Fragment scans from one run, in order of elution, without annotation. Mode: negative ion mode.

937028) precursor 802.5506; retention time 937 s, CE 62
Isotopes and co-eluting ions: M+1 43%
375.0033	4
304.2318	7
282.2462	5
281.2424	61
280.2319	20
279.2271	100
256.2315	18
255.2278	70
224.0645	15
168.0386	28

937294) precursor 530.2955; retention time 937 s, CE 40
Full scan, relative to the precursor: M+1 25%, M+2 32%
256.2317	24
255.2281	100
224.0627	8

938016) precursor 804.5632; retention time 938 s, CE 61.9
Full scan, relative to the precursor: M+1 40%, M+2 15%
445.9689	6
283.2527	9
282.2466	28
281.2425	100
280.2271	6
279.2283	28
256.2317	10
255.2279	62
224.0647	7
168.0395	27

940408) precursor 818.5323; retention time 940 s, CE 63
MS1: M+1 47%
307.2594	11
305.2420	22
283.2585	34
281.2424	36
280.2316	20
279.2280	100
256.2320	8
255.2283	29
224.0660	10
168.0391	45

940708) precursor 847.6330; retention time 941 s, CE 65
305.2404	5
283.2591	6
255.2305	6
169.0434	6
168.0393	100

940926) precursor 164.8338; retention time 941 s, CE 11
164.8332	100
124.0118	37
123.9981	34
123.8998	27
121.8744	30
121.0234	27
120.9329	35
117.0029	45
116.9912	92
114.9969	26

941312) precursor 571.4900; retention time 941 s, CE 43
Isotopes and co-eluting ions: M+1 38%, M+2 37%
474.8987	69
454.9785	67
414.9676	86
375.9665	67
372.9782	75
320.0020	100
273.9932	66
253.2135	94
182.9827	64
162.8350	68

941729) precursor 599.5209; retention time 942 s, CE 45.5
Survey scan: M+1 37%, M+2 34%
406.9779	80
380.9757	100
376.9768	64
370.9788	78
348.9886	79
340.9707	72
336.9503	84
282.9738	100
204.9836	63
130.9861	95

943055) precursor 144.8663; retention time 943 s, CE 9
144.8665	100
104.9960	20
102.0272	4
101.9516	14
100.9871	52
100.0776	14

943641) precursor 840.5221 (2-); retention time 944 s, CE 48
329.2423	36
328.2316	12
327.2256	32
305.2381	15
303.2280	61
283.2461	17
281.2441	16
279.2267	33
255.2283	100
168.0390	33

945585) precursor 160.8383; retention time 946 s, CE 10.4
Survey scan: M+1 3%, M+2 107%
160.8383	100
142.9911	2
119.0043	11
116.9249	9

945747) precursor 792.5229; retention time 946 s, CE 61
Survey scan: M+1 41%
281.2436	40
280.2310	22
279.2283	100
256.2317	7
255.2274	63
224.0637	8
168.0394	15

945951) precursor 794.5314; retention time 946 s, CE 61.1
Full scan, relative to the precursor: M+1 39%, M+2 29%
283.2595	8
282.2450	29
281.2430	100
280.2308	26
279.2278	50
279.1958	7
256.2298	12
255.2284	73
224.0643	10
168.0388	24

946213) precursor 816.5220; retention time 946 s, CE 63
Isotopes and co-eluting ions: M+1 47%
305.2427	48
303.2292	40
283.2579	15
281.2439	20
280.2321	12
279.2277	100
256.2310	15
255.2285	87
224.0637	12
168.0389	54

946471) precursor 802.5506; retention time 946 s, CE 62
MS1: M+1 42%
433.0138	5
303.2274	6
282.2472	13
281.2442	66
280.2311	24
279.2278	100
256.2293	21
255.2285	81
224.0659	7
168.0389	23

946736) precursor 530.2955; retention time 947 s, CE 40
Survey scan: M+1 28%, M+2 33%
402.9651	4
256.2310	17
255.2277	100
224.0642	10
168.0386	5

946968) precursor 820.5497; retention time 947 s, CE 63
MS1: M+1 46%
307.2591	10
284.2609	5
283.2587	48
282.2482	8
281.2424	25
280.2300	16
279.2284	100
255.2269	14
224.0630	8
168.0391	41

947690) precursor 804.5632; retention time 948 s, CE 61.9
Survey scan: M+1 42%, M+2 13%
283.2529	6
282.2455	26
281.2440	100
280.2299	12
279.2270	26
269.2432	6
257.2373	6
256.2322	7
255.2279	44
168.0384	33

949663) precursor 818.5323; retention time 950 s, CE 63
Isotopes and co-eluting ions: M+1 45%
306.2463	9
305.2432	26
283.2604	30
281.2433	25
280.2302	16
279.2281	100
256.2320	8
255.2283	30
224.0646	10
168.0394	53

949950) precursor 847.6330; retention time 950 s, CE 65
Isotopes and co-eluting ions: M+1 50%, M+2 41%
305.2446	6
283.2585	7
279.2284	5
169.0399	5
168.0394	100

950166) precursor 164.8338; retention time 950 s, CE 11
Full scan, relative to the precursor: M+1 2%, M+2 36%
164.8315	100
147.8877	9
129.8584	13
124.0106	42
120.9155	11
116.9888	23

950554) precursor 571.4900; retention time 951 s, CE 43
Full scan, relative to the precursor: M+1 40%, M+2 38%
426.9704	57
366.9416	100
361.9757	52
314.9805	55
292.9813	62
278.9839	43
238.9866	63
166.9705	40
146.8559	54
112.9782	50

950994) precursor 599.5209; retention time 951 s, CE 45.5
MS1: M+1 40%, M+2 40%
412.9724	59
396.9899	81
378.9715	72
376.9672	56
370.9736	67
331.9832	65
322.9768	100
206.9843	56
116.9931	70
100.9984	72

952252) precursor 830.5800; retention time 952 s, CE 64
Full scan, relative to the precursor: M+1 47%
309.2726	6
283.2592	57
282.2426	6
281.2425	45
280.2289	19
279.2277	100
255.2269	16
224.0643	15
168.0379	60
154.9913	7

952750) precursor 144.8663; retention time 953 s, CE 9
144.8674	72
132.0189	32
127.0047	100
117.0418	9
104.9904	30

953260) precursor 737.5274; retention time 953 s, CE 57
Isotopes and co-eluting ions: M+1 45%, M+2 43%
687.5364	5
255.2271	5
169.0416	9
168.0391	100

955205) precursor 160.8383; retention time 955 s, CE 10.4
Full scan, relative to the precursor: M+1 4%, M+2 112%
160.8365	100
142.9869	27
141.9935	18
140.9944	42
132.9880	21
120.0375	6
118.0252	22

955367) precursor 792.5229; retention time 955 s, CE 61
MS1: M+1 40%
282.2462	10
281.2435	56
280.2313	16
279.2285	100
256.2314	9
255.2278	60
224.0660	9
168.0388	22

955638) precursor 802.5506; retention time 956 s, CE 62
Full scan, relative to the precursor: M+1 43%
282.2441	9
281.2440	62
280.2306	24
279.2273	100
256.2327	12
255.2282	71
224.0646	5
168.0390	15
152.9848	4

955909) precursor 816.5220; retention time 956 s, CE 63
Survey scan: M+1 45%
305.2444	45
303.2275	31
283.2579	16
281.2440	30
280.2310	19
279.2273	100
256.2332	16
255.2279	86
224.0646	13
168.0391	53

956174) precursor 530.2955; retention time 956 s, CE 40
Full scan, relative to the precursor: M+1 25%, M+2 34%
256.2304	19
255.2278	100
224.0656	10

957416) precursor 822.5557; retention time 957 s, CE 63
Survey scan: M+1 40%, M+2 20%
303.2260	18
284.2619	16
283.2578	100
282.2465	27
281.2428	96
280.2308	52
279.2253	82
255.2274	41
224.0594	14
168.0391	95

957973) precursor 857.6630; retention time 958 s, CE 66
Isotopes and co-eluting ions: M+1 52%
283.2570	6
279.2256	8
255.2298	5
169.0400	9
168.0389	100
102.9519	10

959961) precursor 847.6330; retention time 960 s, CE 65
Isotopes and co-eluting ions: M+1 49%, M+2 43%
305.2462	4
169.0418	4
168.0390	100

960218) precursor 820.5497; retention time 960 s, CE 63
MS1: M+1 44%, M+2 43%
307.2606	6
305.2429	10
284.2644	13
283.2590	59
282.2460	5
281.2435	30
280.2302	21
279.2281	100
255.2266	11
168.0393	52

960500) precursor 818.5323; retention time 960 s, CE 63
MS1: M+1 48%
307.2583	9
306.2505	10
305.2419	32
283.2590	35
281.2433	27
280.2291	16
279.2274	100
256.2328	9
255.2281	31
168.0394	57

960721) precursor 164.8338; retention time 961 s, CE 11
164.8334	100
148.8727	16
144.9844	8
124.0138	39
121.8746	4
120.9346	17
116.9813	21
114.9980	60
110.8902	6

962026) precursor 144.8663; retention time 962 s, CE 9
144.8667	100
126.9977	20
103.4938	9

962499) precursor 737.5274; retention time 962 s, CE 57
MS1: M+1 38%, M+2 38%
169.0413	7
168.0396	100

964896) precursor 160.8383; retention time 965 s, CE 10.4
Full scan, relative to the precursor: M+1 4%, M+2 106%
160.8388	100
128.8960	3
127.8742	1
118.9631	5
118.0241	9

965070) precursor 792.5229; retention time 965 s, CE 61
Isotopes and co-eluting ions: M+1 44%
282.2465	8
281.2437	33
280.2317	15
279.2283	100
256.2303	9
255.2289	58
224.0646	6
168.0390	17

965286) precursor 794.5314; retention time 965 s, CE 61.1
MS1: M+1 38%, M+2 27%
305.2383	4
282.2465	17
281.2432	100
280.2303	17
279.2266	46
257.2333	5
256.2300	13
255.2281	75
224.0662	7
168.0398	39

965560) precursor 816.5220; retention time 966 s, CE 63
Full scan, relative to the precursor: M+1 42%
305.2412	38
303.2277	31
283.2570	12
281.2411	24
280.2304	17
279.2281	100
256.2317	15
255.2280	81
224.0629	13
168.0388	57

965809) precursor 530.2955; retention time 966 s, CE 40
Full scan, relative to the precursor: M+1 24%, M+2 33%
256.2314	17
255.2281	100
224.0660	12

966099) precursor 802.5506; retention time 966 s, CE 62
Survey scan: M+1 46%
282.2471	6
281.2431	54
280.2307	16
279.2278	100
256.2290	11
255.2288	78
248.9903	4
224.0668	10
168.0387	16
164.0677	4

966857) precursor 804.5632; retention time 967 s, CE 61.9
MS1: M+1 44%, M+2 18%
282.2464	24
281.2423	100
280.2293	12
279.2284	22
256.2289	22
255.2270	46
225.0668	6
224.0644	7
168.0388	27
102.9549	8

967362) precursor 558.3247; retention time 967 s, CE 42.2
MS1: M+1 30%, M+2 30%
284.2619	12
283.2587	100
281.2412	10
224.0654	13
168.0389	7

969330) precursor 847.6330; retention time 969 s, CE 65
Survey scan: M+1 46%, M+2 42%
168.0395	100

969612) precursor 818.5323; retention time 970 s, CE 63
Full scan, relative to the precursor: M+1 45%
307.2589	7
305.2421	26
283.2586	32
281.2439	30
280.2318	22
279.2283	100
256.2324	8
255.2270	22
224.0618	7
168.0394	48

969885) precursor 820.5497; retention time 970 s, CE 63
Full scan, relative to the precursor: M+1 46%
307.2572	10
305.2438	10
283.2590	37
282.2459	9
281.2426	21
280.2302	20
279.2286	100
255.2296	11
224.0655	8
168.0399	55

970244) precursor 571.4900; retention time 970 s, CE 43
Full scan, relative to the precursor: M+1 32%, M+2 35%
459.9752	62
388.9524	61
378.9771	81
376.9800	77
376.0474	83
340.9833	100
307.9957	61
297.2631	69
264.9821	65
258.9904	74

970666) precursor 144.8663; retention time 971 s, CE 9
144.8671	100
128.0001	16
119.0428	5
100.9346	8

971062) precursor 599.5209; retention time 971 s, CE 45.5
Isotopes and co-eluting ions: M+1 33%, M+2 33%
418.0092	68
389.9865	74
376.9757	89
342.9821	73
341.9922	74
329.0155	100
316.9746	86
278.9957	70
228.9848	68
121.0958	86

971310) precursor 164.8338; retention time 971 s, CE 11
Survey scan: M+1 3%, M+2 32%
164.8342	100
145.0068	8
129.8668	7
124.0113	28
122.9203	7
122.8800	6
121.8711	24
120.9316	30
116.9935	76
114.9960	35

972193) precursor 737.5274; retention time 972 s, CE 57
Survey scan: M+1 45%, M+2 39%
169.0423	7
168.0394	100

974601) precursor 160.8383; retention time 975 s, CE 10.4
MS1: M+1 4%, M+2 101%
160.8385	100
143.8528	34
142.9830	25
129.8624	6
121.0074	27
119.0051	41
116.9889	23

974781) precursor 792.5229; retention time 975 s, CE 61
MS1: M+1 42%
282.2475	9
281.2435	55
280.2312	17
279.2274	100
256.2318	17
255.2282	84
224.0658	8
168.0385	18

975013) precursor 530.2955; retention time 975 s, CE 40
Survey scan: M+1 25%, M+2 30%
256.2300	23
255.2277	100
224.0635	10
168.0392	6

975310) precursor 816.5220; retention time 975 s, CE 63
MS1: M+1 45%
306.2460	9
305.2422	50
303.2268	25
283.2578	9
281.2427	18
279.2285	100
259.2401	10
256.2333	15
255.2282	65
168.0397	58

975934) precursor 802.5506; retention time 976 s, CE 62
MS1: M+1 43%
282.2455	7
281.2426	55
281.2156	5
280.2324	28
279.2275	100
256.2281	13
255.2284	96
255.1947	9
168.0393	32

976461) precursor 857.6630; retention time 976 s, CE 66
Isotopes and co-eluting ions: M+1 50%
305.2435	5
283.2593	4
279.2293	10
236.9934	4
169.0408	5
168.0393	100
102.9531	5

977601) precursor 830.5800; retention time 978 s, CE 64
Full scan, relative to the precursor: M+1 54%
307.2586	8
284.2634	7
283.2580	34
282.2458	7
281.2422	32
280.2307	19
279.2281	78
224.0648	12
168.0392	100
152.9961	7

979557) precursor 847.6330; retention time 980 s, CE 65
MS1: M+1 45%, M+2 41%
169.0387	4
168.0394	100

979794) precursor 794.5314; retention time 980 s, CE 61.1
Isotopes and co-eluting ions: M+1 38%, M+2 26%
370.9880	6
283.2560	7
282.2457	26
281.2433	100
280.2308	19
279.2284	74
256.2328	11
255.2279	86
255.1844	6
168.0389	43

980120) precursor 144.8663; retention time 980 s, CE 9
144.8668	100
125.0003	1
104.9917	12
104.9764	6

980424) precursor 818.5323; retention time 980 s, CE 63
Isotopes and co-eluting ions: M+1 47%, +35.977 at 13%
306.2469	8
305.2403	25
303.2291	8
283.2600	32
281.2419	25
280.2320	13
279.2279	100
255.2298	34
224.0653	9
168.0389	74

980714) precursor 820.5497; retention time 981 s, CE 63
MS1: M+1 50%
307.2573	11
305.2420	7
283.2579	47
282.2480	10
281.2423	28
280.2315	23
279.2274	100
255.2254	9
224.0622	7
168.0393	67

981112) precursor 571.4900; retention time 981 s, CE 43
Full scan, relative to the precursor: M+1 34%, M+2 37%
387.9995	57
352.9725	100
329.0030	40
300.9843	46
254.9763	43
182.2362	50
152.8571	44
146.9713	41
126.8682	51
108.9676	46

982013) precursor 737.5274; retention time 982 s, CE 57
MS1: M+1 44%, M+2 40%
168.0392	100

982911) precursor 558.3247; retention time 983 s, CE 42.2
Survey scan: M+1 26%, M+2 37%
284.2634	25
283.2580	100
281.2425	12
224.0657	12
152.9927	5

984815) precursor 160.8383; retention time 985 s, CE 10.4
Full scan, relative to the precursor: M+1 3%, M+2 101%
160.8347	100
143.6330	10
142.9831	6
119.3584	5
118.0231	13

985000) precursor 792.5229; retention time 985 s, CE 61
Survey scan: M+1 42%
282.2451	7
281.2432	41
280.2301	15
279.2277	100
256.2330	10
255.2288	61
224.0652	6
168.0398	20

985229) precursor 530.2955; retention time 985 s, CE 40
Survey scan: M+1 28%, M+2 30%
256.2303	18
255.2280	100
224.0647	10
168.0378	6

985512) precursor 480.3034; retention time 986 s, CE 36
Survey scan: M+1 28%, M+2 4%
256.2327	13
255.2281	100
255.1803	5
224.0673	7

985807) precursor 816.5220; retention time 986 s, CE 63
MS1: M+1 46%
305.2439	51
303.2264	27
283.2602	14
281.2434	23
280.2301	11
279.2279	100
256.2313	19
255.2281	90
224.0645	15
168.0387	65

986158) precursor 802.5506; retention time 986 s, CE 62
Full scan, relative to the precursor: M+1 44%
303.2280	6
282.2435	7
281.2435	55
280.2321	19
279.2285	100
256.2350	5
255.2288	59
224.0628	5
168.0388	24

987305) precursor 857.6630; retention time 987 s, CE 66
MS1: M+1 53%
303.2267	6
168.0394	100
102.9542	4

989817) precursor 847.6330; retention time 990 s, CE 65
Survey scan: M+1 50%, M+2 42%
168.0392	100

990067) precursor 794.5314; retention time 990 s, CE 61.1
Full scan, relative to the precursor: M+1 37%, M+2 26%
283.2573	7
282.2470	21
281.2435	100
280.2314	19
279.2278	52
256.2321	14
255.2279	70
224.0601	9
168.0395	46

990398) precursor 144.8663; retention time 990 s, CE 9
144.8656	100
126.9968	11
100.9975	8

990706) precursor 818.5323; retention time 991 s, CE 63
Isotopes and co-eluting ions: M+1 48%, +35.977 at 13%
306.2477	7
305.2434	28
283.2582	30
281.2412	23
280.2310	14
279.2273	100
256.2326	7
255.2272	30
224.0650	11
168.0392	78

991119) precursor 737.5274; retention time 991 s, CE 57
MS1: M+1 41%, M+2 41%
169.0440	4
168.0392	100

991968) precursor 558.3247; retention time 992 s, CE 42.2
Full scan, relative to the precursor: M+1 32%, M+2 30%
284.2621	23
283.2590	100
282.2480	7
281.2415	13
224.0658	13
168.0387	4
152.9929	6

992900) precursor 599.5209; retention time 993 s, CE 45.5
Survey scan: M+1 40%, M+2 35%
433.9773	42
398.9708	43
396.9799	46
386.9816	44
376.9758	100
347.9944	46
326.9800	45
216.9809	49
180.9894	54
166.9877	44

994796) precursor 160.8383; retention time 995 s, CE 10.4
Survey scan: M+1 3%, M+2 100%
160.8376	100
141.0152	17
127.8741	6
118.0231	14
116.9226	11
114.9976	15

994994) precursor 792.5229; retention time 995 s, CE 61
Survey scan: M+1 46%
282.2448	8
281.2429	34
280.2303	17
279.2280	100
256.2277	7
255.2286	50
224.0651	5
168.0402	28

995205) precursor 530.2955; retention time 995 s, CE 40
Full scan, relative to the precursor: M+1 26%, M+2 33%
256.2311	18
255.2279	100
224.0642	7

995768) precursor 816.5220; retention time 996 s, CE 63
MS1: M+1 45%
305.2430	57
303.2263	41
283.2599	13
281.2444	37
280.2304	15
279.2282	100
256.2295	19
255.2271	79
224.0637	11
168.0388	56

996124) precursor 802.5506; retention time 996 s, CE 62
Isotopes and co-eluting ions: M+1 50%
408.9815	4
322.9677	4
294.9921	4
282.2478	11
281.2422	75
280.2322	29
279.2285	100
256.2300	14
255.2276	74
168.0400	17

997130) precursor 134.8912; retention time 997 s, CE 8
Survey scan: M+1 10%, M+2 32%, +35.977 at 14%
134.8915	100
114.9945	10
100.9225	12
100.0236	3

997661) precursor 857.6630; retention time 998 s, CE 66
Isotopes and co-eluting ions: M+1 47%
283.2578	5
281.2447	6
279.2244	8
255.2253	6
241.0051	8
169.0407	6
168.0386	100
152.9911	8

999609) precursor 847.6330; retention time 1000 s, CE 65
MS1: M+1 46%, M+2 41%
169.0426	4
168.0392	100

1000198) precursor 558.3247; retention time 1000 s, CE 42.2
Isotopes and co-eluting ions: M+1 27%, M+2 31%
285.2675	5
284.2630	22
283.2597	100
281.2424	15
224.0644	15
152.9913	4

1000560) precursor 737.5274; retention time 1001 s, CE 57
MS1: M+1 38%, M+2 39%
168.0389	100

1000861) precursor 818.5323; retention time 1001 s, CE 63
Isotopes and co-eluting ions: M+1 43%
306.2470	10
305.2421	28
283.2600	26
282.2480	9
281.2434	29
280.2313	21
279.2286	100
255.2277	31
224.0647	8
168.0390	74

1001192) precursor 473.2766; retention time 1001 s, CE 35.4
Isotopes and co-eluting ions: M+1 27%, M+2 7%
473.2753	100
458.2489	3
457.2442	9
416.9892	2
414.9751	2
344.9760	2
340.9794	2
328.9774	5
281.0110	2
205.1551	12

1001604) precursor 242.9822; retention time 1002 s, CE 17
242.9829	100
216.9849	43
204.9862	64
202.9901	17
194.9808	17
185.8703	16
180.9850	44
178.9883	65
154.9915	20
128.9930	31

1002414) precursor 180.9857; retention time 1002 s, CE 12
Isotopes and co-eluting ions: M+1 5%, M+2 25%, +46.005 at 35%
180.9852	66
153.9730	16
145.8527	11
143.9287	16
132.9865	11
130.9917	8
120.9246	11
116.9935	100
114.9977	19
106.9907	15

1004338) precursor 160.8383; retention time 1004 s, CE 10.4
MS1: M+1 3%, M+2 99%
160.8377	100
142.9903	27
142.9453	12
142.8959	7
127.9254	3
119.0088	10
118.9216	14
118.8960	31
116.9236	69
114.9995	4

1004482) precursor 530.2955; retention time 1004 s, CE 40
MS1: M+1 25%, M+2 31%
340.9766	4
256.2310	17
255.2280	100
224.0634	6
168.0398	6
152.9917	4

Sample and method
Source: Homo sapiens
Acquired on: Agilent 6550 QTOF
Clinical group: unexplained infertility
Material: follicular fluid
Method: RPLC negative mode
Run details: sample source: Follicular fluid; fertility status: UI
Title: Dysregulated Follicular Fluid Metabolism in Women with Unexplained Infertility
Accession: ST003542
